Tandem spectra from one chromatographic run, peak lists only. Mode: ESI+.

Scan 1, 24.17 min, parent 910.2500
strong (>30%): 149.0450 221.0847 222.0852 223.0804 225.0424 239.0943 281.0513 282.0508 283.0478 299.0593 341.0168 342.0175 343.0152 355.0687 356.0708 357.0670 358.0681 359.0294 360.0300 361.0254
medium (5-30%): 147.0650 207.0330 226.0415 227.0391 241.0939 285.0096 286.0095 287.0062 301.0584 344.0156 345.0126 362.0205 363.0183 402.9848 417.0320 431.0900

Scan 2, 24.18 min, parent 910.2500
strong (>30%): 355.0427 356.0685 357.0020 428.9963 430.0941 431.0184 431.9737 433.0411
medium (5-30%): 266.9835 269.0036 280.9591 282.9775 285.0626 340.9642 341.9992 342.9659 358.0105 359.0376 359.9516 361.0248 505.1267 892.6138 893.3637
weak (<5%): 221.0511 267.9589 281.9987 297.0925 326.9354 343.9172 503.5353 506.1111 581.0877 634.4540 653.0872 881.7302 891.6658

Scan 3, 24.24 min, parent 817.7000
strong (>30%): 184.0475
medium (5-30%): 185.0314 186.0401 799.6324

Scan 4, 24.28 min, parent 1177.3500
strong (>30%): 237.0790 238.0804
medium (5-30%): 104.1356 145.1333 147.8770 168.8282 179.8923 222.0500 223.0640 239.0749 252.7930 348.2803 356.1067 360.0318 394.4237 400.6640 462.4210 467.1695 499.4937 613.6263 619.1141 628.2933 651.5026 743.0322 774.4166 944.1043 1158.1063

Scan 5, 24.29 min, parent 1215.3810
strong (>30%): 758.7928 808.6111 837.8203 933.6779 1135.2349 1156.1189 1192.9065 1197.8438 1199.0955
medium (5-30%): 359.2743 365.0612 389.2661 603.4153 685.6258 761.8915 835.1091 838.7757 866.2929 925.4654 926.5770 955.9706 958.0534 987.8965 1073.9109 1076.2854 1084.8298 1156.9690 1170.0299 1179.5940 1182.1245

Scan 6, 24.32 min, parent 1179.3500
strong (>30%): 237.0791 238.0794 239.0758
medium (5-30%): 207.0674 223.0647 240.0781 311.0990 1012.4940 1164.2727
weak (<5%): 90.9436 114.8600 124.9941 152.9302 183.1505 254.9526 263.1033 329.6581 370.2839 459.5354 545.9240 572.7573 633.5363 810.9554 815.6328 913.5353

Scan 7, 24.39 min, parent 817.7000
strong (>30%): 184.0299 185.0124
medium (5-30%): 186.0100 799.6655
weak (<5%): 561.3289 693.6273 757.5898

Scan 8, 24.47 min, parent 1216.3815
strong (>30%): 568.2229 852.6714 903.9656 926.8196 928.7445 929.9587 975.5317 979.8658 1001.2161 1026.8037 1027.6096 1036.1313 1069.0247 1084.6802 1154.3335 1166.6411 1198.6866
medium (5-30%): 557.3415 886.8352 1114.1321 1181.0411 1184.4987

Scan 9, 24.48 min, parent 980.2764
strong (>30%): 149.0448 221.0843 225.0427 281.0510 282.0513 299.0614 341.0174 342.0180 355.0698 356.0703 359.0283 415.0367
medium (5-30%): 147.0655 150.0437 167.0555 207.0322 222.0847 226.0434 239.0950 240.0955 266.9988 285.0095 286.0096 300.0618 326.9661 344.9764 345.9767 360.0291 400.9851 401.9843 416.0373 429.0878 430.0890 475.0037
weak (<5%): 324.9870 476.0056

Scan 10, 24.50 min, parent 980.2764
strong (>30%): 149.0447 221.0844 225.0429 239.0948 281.0510 299.0617 341.0176 355.0700 359.0281 415.0386
medium (5-30%): 105.8510 125.8662 131.0487 147.0655 207.0327 207.0686 255.9773 267.0003 285.0095 326.9656 344.9763 400.9848 429.0879 456.2512 517.6999 590.7267 594.1240 694.5150 725.7330 731.4706 821.7614
weak (<5%): 101.9343 154.0657 350.7159

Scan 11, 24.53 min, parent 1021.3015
strong (>30%): 757.5276 851.6498 936.7128 1002.7759
medium (5-30%): 486.3289 576.5416 651.2476 782.4372 837.5153 865.7188 873.6927 961.7273 962.4692 971.3340 981.3598
weak (<5%): 853.8643

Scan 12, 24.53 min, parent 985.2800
strong (>30%): 147.0654 149.0448 151.0416 221.0843 222.0850 223.0807 225.0429 281.0511 282.0515 283.0485 299.0617 300.0619 301.0588 341.0172 342.0178 343.0157 344.0159 355.0697 356.0703 357.0671 358.0679 360.0299 361.0262
medium (5-30%): 150.0435 226.0436 227.0393 239.0949 284.0487 285.0096 287.0072 302.0595 359.0316 362.0265 416.0357 417.0349 418.0352

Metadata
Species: Homo sapiens
Instrument: LTQ Velos ETD
Method: LC-MS/MS lipidomics, positive mode
Material: blood plasma
Clinical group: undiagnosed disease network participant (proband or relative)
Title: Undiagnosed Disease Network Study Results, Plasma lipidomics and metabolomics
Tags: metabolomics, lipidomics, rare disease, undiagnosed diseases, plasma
